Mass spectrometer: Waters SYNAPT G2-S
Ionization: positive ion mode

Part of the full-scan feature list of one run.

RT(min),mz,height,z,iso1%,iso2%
0.29,276.884,3.2e2,-,-,-
0.37,251.907,4.1e2,-,-,-
0.77,129.067,2.2e3,-,-,-
0.77,332.095,2.1e3,-,-,-
0.77,158.093,2.0e3,-,-,-
0.77,123.056,2.0e3,-,-,-
0.77,187.059,1.7e3,-,-,-
0.77,147.004,1.3e3,-,-,-
0.77,129.103,1.0e3,-,-,-
0.85,142.939,2.4e3,-,-,-
0.85,255.095,2.0e3,-,-,-
0.85,314.084,1.9e3,-,-,-
0.85,156.066,1.7e3,-,-,-
0.85,112.076,1.6e3,-,-,-
0.85,183.076,1.5e3,-,-,-
0.85,219.048,1.4e3,-,-,-
0.85,191.046,8.0e2,-,-,-
0.85,201.123,4.2e2,-,-,-
0.91,418.131,2.5e3,-,-,-
0.91,404.997,2.3e3,-,-,-
0.91,248.112,1.8e3,-,-,-
0.91,328.957,1.8e3,-,-,-
0.91,302.084,1.3e3,-,-,-
0.91,469.105,1.3e3,-,-,-
0.91,423.146,1.3e3,-,-,-
0.91,112.040,1.1e3,-,-,-
0.91,405.106,9.0e2,-,-,-
0.91,299.932,7.6e2,-,-,-
0.99,124.051,2.6e3,-,-,-
0.99,349.139,2.1e3,-,-,-
0.99,220.119,1.6e3,-,-,-
0.99,228.085,1.2e3,-,-,-
0.99,364.063,1.2e3,-,-,-
0.99,261.988,1.0e3,-,-,-
0.99,223.938,8.9e2,-,-,-
0.99,215.053,3.8e2,-,-,-
0.99,101.977,3.8e2,-,-,-
1.04,130.050,3.1e3,-,-,-
1.04,261.094,3.1e3,-,-,-
1.04,325.053,3.0e3,-,-,-
1.04,311.074,3.0e3,-,-,-
1.04,212.054,2.9e3,-,-,-
1.04,360.032,2.7e3,-,-,-
1.04,230.139,2.7e3,-,-,-
1.04,288.144,2.5e3,-,-,-
1.04,180.102,2.4e3,-,-,-
1.04,127.039,2.4e3,-,-,-
1.04,354.129,1.7e3,-,-,-
1.04,223.071,1.6e3,-,-,-
1.04,154.061,1.6e3,-,-,-
1.04,376.112,1.6e3,-,-,-
1.04,197.006,1.4e3,-,-,-
1.04,227.139,1.4e3,-,-,-
1.04,213.123,1.2e3,-,-,-
1.04,159.077,9.8e2,-,-,-
1.04,173.961,9.0e2,-,-,-
1.04,325.089,8.9e2,-,-,-
1.04,353.083,7.9e2,-,-,-
1.04,241.095,6.6e2,-,-,-
1.10,217.119,2.3e3,-,-,-
1.10,213.037,2.2e3,-,-,-
1.10,308.085,1.9e3,-,-,-
1.10,172.097,1.8e3,-,-,-
1.10,199.022,1.7e3,-,-,-
1.10,122.027,1.7e3,-,-,-
1.10,194.080,1.5e3,-,-,-
1.10,238.093,1.5e3,-,-,-
1.10,287.099,9.5e2,-,-,-
1.10,156.987,6.7e2,-,-,-
1.10,341.028,5.4e2,-,-,-
1.10,151.039,5.2e2,-,-,-
1.10,383.036,4.4e2,-,-,-
1.18,384.188,3.0e3,1,20,-
1.18,184.097,2.7e3,-,-,-
1.18,264.976,2.4e3,-,-,-
1.18,310.101,2.0e3,-,-,-
1.18,224.067,1.9e3,-,-,-
1.18,199.108,1.9e3,-,-,-
1.18,229.032,1.9e3,-,-,-
1.18,256.092,1.6e3,-,-,-
1.18,281.075,1.5e3,-,-,-
1.18,366.176,1.3e3,-,-,-
1.18,313.082,1.1e3,-,-,-
1.18,176.042,1.1e3,-,-,-
1.18,152.057,1.0e3,-,-,-
1.18,185.104,9.8e2,-,-,-
1.18,324.059,8.2e2,-,-,-
1.18,188.056,7.4e2,-,-,-
1.18,436.185,6.3e2,-,-,-
1.18,336.121,5.7e2,-,-,-
1.18,316.223,3.9e2,-,-,-
1.24,149.022,2.6e3,-,-,-
1.24,379.085,1.7e3,-,-,-
1.24,164.108,1.5e3,-,-,-
1.24,263.075,1.5e3,-,-,-
1.24,357.104,9.7e2,-,-,-
1.24,169.134,7.0e2,-,-,-
1.24,182.118,4.8e2,-,-,-
1.24,236.940,3.3e2,-,-,-
1.32,136.932,2.8e3,-,-,-
1.32,341.047,2.5e3,-,-,-
1.32,326.087,2.2e3,-,-,-
1.32,311.125,1.3e3,-,-,-
1.32,196.058,1.2e3,-,-,-
1.32,180.983,1.1e3,-,-,-
1.32,237.087,1.0e3,-,-,-
1.32,144.993,5.6e2,-,-,-
1.32,397.170,5.1e2,-,-,-
1.32,153.912,5.1e2,-,-,-
1.32,177.958,4.2e2,-,-,-
1.32,193.930,3.9e2,-,-,-
1.32,345.069,3.7e2,-,-,-
1.32,301.076,3.5e2,-,-,-
1.38,199.058,2.2e3,-,-,-
1.38,137.060,2.1e3,-,-,-
1.38,267.078,1.9e3,-,-,-
1.38,365.045,1.9e3,-,-,-
1.38,151.062,1.6e3,-,-,-
1.38,167.032,1.3e3,-,-,-
1.38,185.093,1.3e3,-,-,-
1.38,237.018,1.2e3,-,-,-
1.38,164.930,1.2e3,-,-,-
1.45,205.053,3.1e3,-,-,-
1.45,145.050,3.1e3,-,-,-
1.45,147.048,2.0e3,-,-,-
1.45,140.082,1.9e3,-,-,-
1.45,210.075,1.9e3,-,-,-
1.45,139.005,1.7e3,-,-,-
1.45,187.058,1.5e3,-,-,-
1.45,108.045,1.4e3,-,-,-
1.45,283.127,9.1e2,-,-,-
1.45,188.034,8.8e2,-,-,-
1.51,243.075,2.0e3,-,-,-
1.51,212.103,2.0e3,-,-,-
1.51,429.098,1.8e3,-,-,-
1.51,244.061,1.6e3,-,-,-
1.51,159.065,1.5e3,-,-,-
1.51,201.074,1.4e3,-,-,-
1.51,190.934,9.4e2,-,-,-
1.51,195.913,9.3e2,-,-,-
1.51,148.077,3.3e2,-,-,-
1.57,232.064,3.1e3,-,-,-
1.57,279.095,2.8e3,-,-,-
1.57,139.988,6.3e2,-,-,-
1.57,159.958,4.6e2,-,-,-
1.65,406.096,1.4e3,-,-,-
1.65,413.266,8.4e2,-,-,-
1.71,230.081,2.4e3,-,-,-
1.71,113.964,1.6e3,-,-,-
1.71,137.988,1.1e3,-,-,-
1.79,107.050,3.0e3,-,-,-
1.79,325.053,2.8e3,-,-,-
1.79,303.104,2.3e3,-,-,-
1.79,315.104,2.2e3,-,-,-
1.79,178.123,2.1e3,-,-,-
1.79,126.056,1.9e3,-,-,-
1.79,241.069,1.8e3,-,-,-
1.79,288.124,1.7e3,-,-,-
1.79,270.095,1.7e3,-,-,-
1.85,180.103,3.2e3,-,-,-
1.85,196.097,2.8e3,-,-,-
1.85,224.091,2.3e3,-,-,-
1.85,225.124,2.3e3,-,-,-
1.85,288.088,2.2e3,-,-,-
1.85,353.085,2.0e3,-,-,-
1.93,215.090,2.6e3,-,-,-
1.93,191.069,2.6e3,-,-,-
1.93,369.080,2.5e3,-,-,-
1.93,413.105,2.5e3,-,-,-
1.93,243.083,2.3e3,-,-,-
1.93,176.071,2.3e3,-,-,-
1.93,125.060,2.0e3,-,-,-
1.93,253.069,1.9e3,-,-,-
1.93,219.046,1.8e3,-,-,-
1.93,183.064,1.8e3,-,-,-
1.93,241.119,1.7e3,-,-,-
1.93,259.079,1.6e3,-,-,-
1.93,240.025,1.6e3,-,-,-
1.93,224.130,1.4e3,-,-,-
1.99,269.149,3.0e3,-,-,-
1.99,341.122,3.0e3,-,-,-
1.99,128.071,2.9e3,-,-,-
1.99,122.027,2.6e3,-,-,-
1.99,273.060,2.4e3,-,-,-
1.99,163.040,2.3e3,-,-,-
1.99,194.081,2.2e3,-,-,-
1.99,304.120,2.2e3,-,-,-
1.99,187.109,2.0e3,-,-,-
1.99,243.121,2.0e3,-,-,-
1.99,218.082,1.9e3,-,-,-
1.99,186.020,1.9e3,-,-,-
1.99,204.068,1.8e3,-,-,-
2.05,306.137,3.2e3,-,-,-
2.05,439.121,3.1e3,-,-,-
2.05,371.132,3.0e3,-,-,-
2.05,127.040,3.0e3,-,-,-
2.05,318.100,2.9e3,-,-,-
2.05,330.136,2.4e3,-,-,-
2.05,471.183,2.4e3,-,-,-
2.05,151.076,2.2e3,-,-,-
2.05,417.138,2.2e3,-,-,-
2.13,121.065,3.0e3,-,-,-
2.13,328.176,2.9e3,-,-,-
2.13,249.113,2.6e3,-,-,-
2.13,123.081,2.5e3,-,-,-
2.13,443.152,2.3e3,-,-,-
2.13,313.163,2.2e3,-,-,-
2.13,343.137,2.1e3,-,-,-
2.13,193.086,1.9e3,-,-,-
2.19,181.086,3.0e3,-,-,-
2.19,437.141,3.0e3,-,-,-
2.19,227.089,2.9e3,-,-,-
2.19,163.076,2.7e3,-,-,-
2.19,368.113,2.7e3,-,-,-
2.19,313.125,2.6e3,-,-,-
2.19,135.081,2.5e3,-,-,-
2.19,119.050,2.1e3,-,-,-
2.41,179.107,3.1e3,-,-,-
2.41,351.142,1.9e3,-,-,-
2.41,295.115,1.4e3,-,-,-
2.41,308.150,1.1e3,-,-,-
2.47,346.131,2.7e3,-,-,-
2.47,352.120,2.5e3,-,-,-
2.47,355.100,2.4e3,-,-,-
2.47,249.147,2.1e3,-,-,-
2.47,191.144,2.1e3,-,-,-
2.47,207.139,2.0e3,-,-,-
2.47,177.091,1.4e3,-,-,-
2.53,291.121,2.7e3,-,-,-
2.53,133.065,2.7e3,-,-,-
2.53,105.071,2.5e3,-,-,-
2.53,465.172,2.5e3,-,-,-
2.53,293.099,2.4e3,-,-,-
2.53,161.060,2.4e3,-,-,-
2.53,277.106,2.1e3,-,-,-
2.53,279.085,2.1e3,-,-,-
2.53,151.112,1.6e3,-,-,-
2.53,417.174,1.6e3,-,-,-
2.53,155.071,1.4e3,-,-,-
2.53,261.073,1.3e3,-,-,-
2.53,123.118,1.3e3,-,-,-
2.53,161.133,1.0e3,-,-,-
2.53,301.075,8.1e2,-,-,-
2.61,121.102,2.7e3,-,-,-
2.61,231.104,2.1e3,-,-,-
2.61,453.172,1.9e3,-,-,-
2.61,415.157,1.6e3,-,-,-
2.61,195.101,1.5e3,-,-,-
2.61,457.171,1.4e3,-,-,-
2.61,109.102,1.2e3,-,-,-
2.61,381.187,1.1e3,-,-,-
2.61,409.112,1.0e3,-,-,-
2.61,208.104,8.1e2,-,-,-
2.67,139.076,3.0e3,-,-,-
2.67,165.092,2.9e3,-,-,-
2.67,353.157,2.4e3,-,-,-
2.67,355.173,2.4e3,-,-,-
2.67,245.079,2.0e3,-,-,-
2.75,137.097,3.2e3,-,-,-
2.75,159.117,1.9e3,-,-,-
2.75,175.112,1.9e3,-,-,-
2.75,294.170,1.6e3,-,-,-
2.75,379.171,1.3e3,-,-,-
2.75,207.112,6.5e2,-,-,-
2.81,297.131,2.5e3,-,-,-
2.81,379.139,1.1e3,-,-,-
2.81,323.147,9.1e2,-,-,-
2.89,251.089,2.9e3,-,-,-
2.89,419.093,1.8e3,-,-,-
2.89,189.128,1.7e3,-,-,-
2.89,279.092,1.4e3,-,-,-
2.89,274.106,1.3e3,-,-,-
2.89,233.078,1.0e3,-,-,-
2.89,372.238,8.3e2,-,-,-
2.89,131.051,6.2e2,-,-,-
2.95,194.118,2.3e3,-,-,-
2.95,451.158,1.4e3,-,-,-
2.95,497.198,6.4e2,-,-,-
3.01,253.142,2.3e3,-,-,-
3.01,467.153,2.2e3,-,-,-
3.01,235.096,2.1e3,-,-,-
3.01,143.086,1.5e3,-,-,-
3.01,217.123,1.4e3,-,-,-
3.01,169.123,7.9e2,-,-,-
3.09,203.070,3.1e3,-,-,-
3.09,405.114,2.5e3,-,-,-
3.09,235.133,2.1e3,-,-,-
3.09,374.253,2.1e3,-,-,-
3.09,411.163,1.9e3,-,-,-
3.09,357.153,1.8e3,-,-,-
3.09,370.128,1.2e3,-,-,-
3.09,339.178,1.0e3,-,-,-
3.09,159.081,1.0e3,-,-,-
3.09,348.144,9.0e2,-,-,-
3.15,265.143,2.0e3,-,-,-
3.15,173.097,1.9e3,-,-,-
3.15,252.124,1.4e3,-,-,-
3.15,313.113,1.3e3,-,-,-
3.15,306.136,1.3e3,-,-,-
3.15,217.085,5.7e2,-,-,-
3.23,337.162,3.0e3,-,-,-
3.23,465.172,2.7e3,-,-,-
3.23,219.138,2.2e3,-,-,-
3.23,173.133,1.8e3,-,-,-
3.23,203.144,7.1e2,-,-,-
3.29,454.211,1.7e3,-,-,-
3.29,279.121,1.1e3,-,-,-
3.29,357.188,9.4e2,-,-,-
3.29,261.110,8.7e2,-,-,-
3.37,287.146,2.8e3,-,-,-
3.37,448.253,1.8e3,-,-,-
3.37,379.100,1.3e3,-,-,-
3.37,273.168,1.1e3,-,-,-
3.37,229.142,1.1e3,-,-,-
3.37,293.172,9.8e2,-,-,-
3.37,297.131,5.5e2,-,-,-
3.42,455.223,2.9e3,-,-,-
3.42,239.125,2.7e3,-,-,-
3.42,282.131,2.6e3,-,-,-
3.42,140.069,2.3e3,-,-,-
3.42,371.167,1.9e3,-,-,-
3.42,181.071,7.9e2,-,-,-
3.42,234.083,6.9e2,-,-,-
3.42,391.137,6.2e2,-,-,-
3.42,255.159,4.8e2,-,-,-
3.42,117.960,3.8e2,-,-,-
3.48,209.079,3.1e3,-,-,-
3.48,315.126,2.6e3,-,-,-
3.48,109.102,1.9e3,-,-,-
3.48,125.097,1.8e3,-,-,-
3.48,288.127,1.5e3,-,-,-
3.48,352.212,1.5e3,-,-,-
3.48,277.142,1.1e3,-,-,-
3.48,335.146,1.0e3,-,-,-
3.48,427.230,6.2e2,-,-,-
3.56,443.152,3.0e3,-,-,-
3.56,304.157,3.0e3,-,-,-
3.56,307.152,2.0e3,-,-,-
3.56,401.113,1.8e3,-,-,-
3.56,309.168,1.3e3,-,-,-
3.56,321.168,8.5e2,-,-,-
3.62,394.196,2.7e3,-,-,-
3.62,205.085,2.2e3,-,-,-
3.62,209.153,1.9e3,-,-,-
3.62,163.112,1.5e3,-,-,-
3.62,289.103,1.5e3,-,-,-
3.62,431.188,1.4e3,-,-,-
3.62,259.097,1.1e3,-,-,-
3.62,285.076,7.6e2,-,-,-
3.62,149.134,6.9e2,-,-,-
3.62,395.204,6.7e2,-,-,-
3.62,153.067,3.3e2,-,-,-
3.70,505.130,3.0e3,-,-,-
3.70,401.141,3.0e3,-,-,-
3.70,221.117,2.9e3,-,-,-
3.70,130.066,2.9e3,-,-,-
3.70,471.218,2.5e3,-,-,-
3.70,287.132,2.1e3,-,-,-
3.70,183.101,2.1e3,-,-,-
3.70,223.133,1.9e3,-,-,-
3.70,179.070,1.4e3,-,-,-
3.70,416.076,1.2e3,-,-,-
3.70,465.176,5.9e2,-,-,-
3.70,215.019,3.9e2,-,-,-
3.76,211.131,2.7e3,-,-,-
3.76,405.115,1.8e3,-,-,-
3.76,147.044,1.7e3,-,-,-
3.76,229.082,1.4e3,-,-,-
3.76,298.050,1.3e3,-,-,-
3.76,215.108,1.2e3,-,-,-
3.76,477.137,9.8e2,-,-,-
3.76,152.986,7.2e2,-,-,-
3.76,317.135,6.5e2,-,-,-
3.84,421.109,3.0e3,-,-,-
3.84,443.153,2.8e3,-,-,-
3.84,281.101,1.8e3,-,-,-
3.84,161.060,1.5e3,-,-,-
3.84,507.185,1.1e3,-,-,-
3.84,177.091,6.3e2,-,-,-
3.90,295.115,2.4e3,-,-,-
3.90,217.032,2.1e3,-,-,-
3.90,397.146,2.0e3,-,-,-
3.90,370.222,1.9e3,-,-,-
3.90,281.070,1.3e3,-,-,-
3.90,563.246,5.0e2,-,-,-
3.90,489.163,4.4e2,-,-,-
3.90,222.959,3.1e2,-,-,-
3.95,209.940,8.6e2,-,-,-
4.03,223.131,2.5e3,-,-,-
4.03,351.141,2.2e3,-,-,-
4.03,523.251,9.8e2,-,-,-
4.09,318.228,2.0e3,-,-,-
4.09,511.171,1.6e3,-,-,-
4.09,454.208,1.5e3,-,-,-
4.09,245.117,1.4e3,-,-,-
4.09,467.155,1.3e3,-,-,-
4.09,389.815,3.3e2,-,-,-
4.09,429.114,3.1e2,-,-,-
4.09,187.127,2.9e2,-,-,-
4.17,457.204,3.1e3,-,-,-
